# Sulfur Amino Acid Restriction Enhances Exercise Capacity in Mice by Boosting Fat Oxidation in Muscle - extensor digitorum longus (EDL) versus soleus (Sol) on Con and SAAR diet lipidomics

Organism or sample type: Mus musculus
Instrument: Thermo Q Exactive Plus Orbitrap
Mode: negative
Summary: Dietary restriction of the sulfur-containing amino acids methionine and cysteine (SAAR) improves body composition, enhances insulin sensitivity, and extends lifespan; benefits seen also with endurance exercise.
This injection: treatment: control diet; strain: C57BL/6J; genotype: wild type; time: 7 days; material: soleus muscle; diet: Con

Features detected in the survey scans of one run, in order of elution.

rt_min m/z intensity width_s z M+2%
7.52 223.170 1.6e5 14 - -
7.52 519.296 1.5e5 7 - -
7.54 343.228 1.1e6 11 1 -
7.54 215.165 8.9e5 15 - -
7.54 223.134 8.7e5 14 1 -
7.54 483.333 6.6e5 28 1 -
7.54 451.270 2.3e5 13 - -
7.54 232.098 2.3e5 8 - -
7.54 273.207 1.6e5 24 - -
7.57 277.217 1.2e6 13 1 -
7.57 231.139 1.1e6 10 1 -
7.57 474.344 7.8e5 11 1 -
7.57 439.307 4.9e5 44 - -
7.57 467.338 4.4e5 70 1 -
7.57 301.217 3.5e5 13 - -
7.57 480.333 3.2e5 11 - -
7.57 485.349 2.7e5 58 - -
7.57 419.257 2.3e5 11 - -
7.57 503.316 2.2e5 19 - -
7.57 403.225 1.7e5 10 - -
7.57 203.108 1.6e5 8 - -
7.57 222.077 1.4e5 11 - -
7.57 460.234 1.4e5 18 - -
7.59 239.166 1.1e6 13 1 -
7.59 401.172 8.8e5 10 1 -
7.59 396.312 6.8e5 8 1 -
7.59 297.127 6.7e5 10 1 33
7.59 229.181 6.4e5 22 - -
7.59 475.262 5.9e5 11 1 -
7.59 538.336 4.5e5 8 - -
7.59 453.323 4.3e5 51 - -
7.59 287.166 3.8e5 26 - -
7.59 465.182 2.9e5 17 - -
7.59 347.223 2.4e5 78 - -
7.59 337.185 2.2e5 11 - -
7.59 446.276 2.1e5 11 - -
7.59 459.289 2.1e5 7 - -
7.59 319.156 1.8e5 19 - -
7.59 377.086 1.7e5 39 - -
7.59 367.168 1.5e5 24 - -
7.59 372.284 1.5e5 24 - -
7.61 281.212 5.4e5 28 - -
7.61 412.344 5.2e5 8 - -
7.61 221.191 4.0e5 10 - -
7.61 352.322 3.4e5 8 - -
7.61 423.312 3.3e5 53 1 -
7.61 303.161 3.0e5 14 - -
7.61 263.950 2.3e5 39 - -
7.61 437.327 2.3e5 49 - -
7.61 337.135 2.1e5 7 - -
7.61 479.338 1.8e5 61 - -
7.61 722.505 1.7e5 6 - -
7.61 435.275 1.7e5 75 - -
7.61 433.273 1.6e5 17 - -
7.61 515.360 1.5e5 28 - -
7.64 277.145 7.4e5 17 1 -
7.64 270.208 4.1e5 10 - -
7.64 433.215 2.2e5 15 - -
7.64 465.322 2.0e5 67 - -
7.64 357.208 2.0e5 32 - -
7.64 447.289 1.8e5 13 - -
7.64 567.391 1.8e5 70 - -
7.64 389.247 1.6e5 21 - -
7.64 417.278 1.5e5 15 - -
7.64 565.375 1.4e5 22 - -
7.66 397.296 1.0e6 17 1 -
7.66 287.223 9.2e5 22 - -
7.66 429.334 7.3e5 11 1 -
7.66 301.145 6.0e5 8 - -
7.66 407.188 4.3e5 13 - -
7.66 351.254 3.8e5 47 - -
7.66 526.315 2.9e5 10 - -
7.66 285.186 2.5e5 18 - -
7.66 442.327 1.7e5 47 - -
7.66 245.155 1.6e5 36 - -
7.68 315.254 9.8e5 19 1 -
7.68 315.161 9.1e5 11 1 -
7.68 393.229 6.1e5 11 - -
7.68 291.197 4.6e5 65 1 -
7.68 429.204 3.2e5 18 - -
7.68 241.217 2.8e5 13 - -
7.68 397.200 2.6e5 17 - -
7.68 443.338 2.4e5 50 - -
7.68 476.038 1.9e5 12 - -
7.68 435.148 1.9e5 11 - -
7.68 499.065 1.8e5 7 - -
7.68 383.143 1.5e5 19 - -
7.68 600.331 1.5e5 8 - -
7.68 461.269 1.4e5 19 - -
7.71 323.187 1.1e6 11 1 -
7.71 207.103 5.2e5 12 - -
7.71 231.175 3.2e5 19 - -
7.71 500.058 2.2e5 11 - -
7.71 407.265 1.6e5 8 - -
7.71 478.036 1.6e5 15 - -
7.71 451.151 1.4e5 6 - -
7.73 220.147 8.7e5 10 - -
7.73 496.064 7.2e5 13 1 -
7.73 233.272 4.8e5 4 - -
7.73 239.067 2.2e5 15 - -
